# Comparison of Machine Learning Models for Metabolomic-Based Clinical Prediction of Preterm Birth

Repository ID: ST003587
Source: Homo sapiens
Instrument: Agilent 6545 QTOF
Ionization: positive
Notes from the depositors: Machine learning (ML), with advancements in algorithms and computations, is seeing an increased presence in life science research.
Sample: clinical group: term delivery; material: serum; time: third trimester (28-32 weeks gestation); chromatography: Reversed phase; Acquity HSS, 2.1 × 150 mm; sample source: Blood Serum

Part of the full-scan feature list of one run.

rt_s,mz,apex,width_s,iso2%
436,172.027,2.2e3,5,-
436,255.116,1.4e3,4,-
436,439.192,8.4e2,18,-
436,112.990,7.3e2,5,-
436,388.087,6.6e2,5,-
437,327.140,1.4e3,5,-
437,208.169,7.3e2,3,-
437,249.109,2.5e3,10,-
437,291.155,1.0e3,22,-
437,191.104,9.5e2,4,-
438,386.252,2.0e3,3,-
438,499.249,1.9e3,4,-
438,265.176,4.2e3,7,-
438,295.069,1.4e3,3,-
438,325.161,9.2e2,5,-
439,158.962,2.8e3,88,-
439,247.129,2.7e3,4,-
439,433.274,2.5e3,11,-
439,389.249,3.7e3,10,-
439,410.289,1.6e3,3,-
440,219.098,1.1e3,5,-
441,193.119,3.0e3,5,-
441,255.156,2.3e3,4,-
441,329.194,2.3e3,4,-
441,353.189,1.2e3,12,-
441,156.578,9.3e2,4,-
441,204.588,6.8e2,4,-
441,165.127,6.6e2,3,-
441,159.554,1.5e3,3,-
441,346.223,8.1e2,5,-
441,163.075,3.2e3,4,-
441,105.033,9.7e2,4,-
441,337.198,9.6e2,6,-
442,239.127,3.4e3,4,-
442,277.138,3.0e3,3,-
442,69.994,1.2e3,44,-
442,275.123,1.0e3,5,-
442,259.128,8.7e2,4,-
442,269.079,6.3e2,3,-
442,323.079,1.7e3,3,-
442,206.088,1.4e3,3,-
442,231.097,8.9e2,3,-
442,340.178,7.8e2,3,-
442,391.207,7.6e2,5,-
442,214.917,6.2e2,2,-
442,355.143,3.8e3,2,-
442,125.986,2.9e3,8,-
442,90.507,2.6e3,9,-
442,355.210,2.6e3,4,-
442,210.079,2.5e3,3,-
442,169.053,2.5e3,3,-
442,390.249,2.1e3,4,-
442,216.097,1.8e3,3,-
442,90.976,1.5e3,3,-
442,463.190,1.3e3,3,-
442,101.950,1.2e3,8,-
442,267.155,9.9e2,13,-
442,215.059,9.7e2,3,-
442,220.934,8.8e2,2,-
442,288.921,8.5e2,2,-
442,299.151,7.5e2,3,-
442,177.006,7.3e2,4,-
442,237.040,6.1e2,2,-
443,337.161,4.4e3,4,-
443,271.049,2.0e3,3,-
443,84.959,1.7e3,7,-
443,243.054,1.5e3,3,-
443,199.180,1.2e3,3,-
443,226.052,1.0e3,3,-
443,221.162,8.8e2,4,-
443,256.085,6.7e2,3,-
443,305.027,6.5e2,2,-
443,311.182,2.5e3,4,-
443,233.112,3.2e3,3,-
443,158.153,9.7e2,3,-
443,205.143,8.3e2,3,-
443,171.138,6.2e2,9,-
444,332.182,4.6e3,3,-
444,402.168,1.4e3,2,-
444,387.204,1.3e3,2,-
444,175.080,1.2e3,11,-
444,273.107,6.8e2,6,-
444,315.117,6.1e2,4,-
444,172.027,2.6e3,9,-
444,315.164,1.1e3,3,-
444,231.125,7.5e2,2,-
445,367.172,2.9e3,5,-
445,605.355,1.1e3,3,-
445,307.099,1.0e3,4,-
445,263.123,2.9e3,8,-
445,357.192,1.4e3,5,-
445,296.255,6.9e2,5,-
445,248.117,2.5e3,5,-
445,57.069,2.0e3,9,-
445,523.268,1.6e3,4,-
445,325.092,1.3e3,6,-
445,318.167,9.4e2,4,-
445,355.695,9.0e2,4,-
445,230.247,6.9e2,4,-
445,340.148,6.3e2,4,-
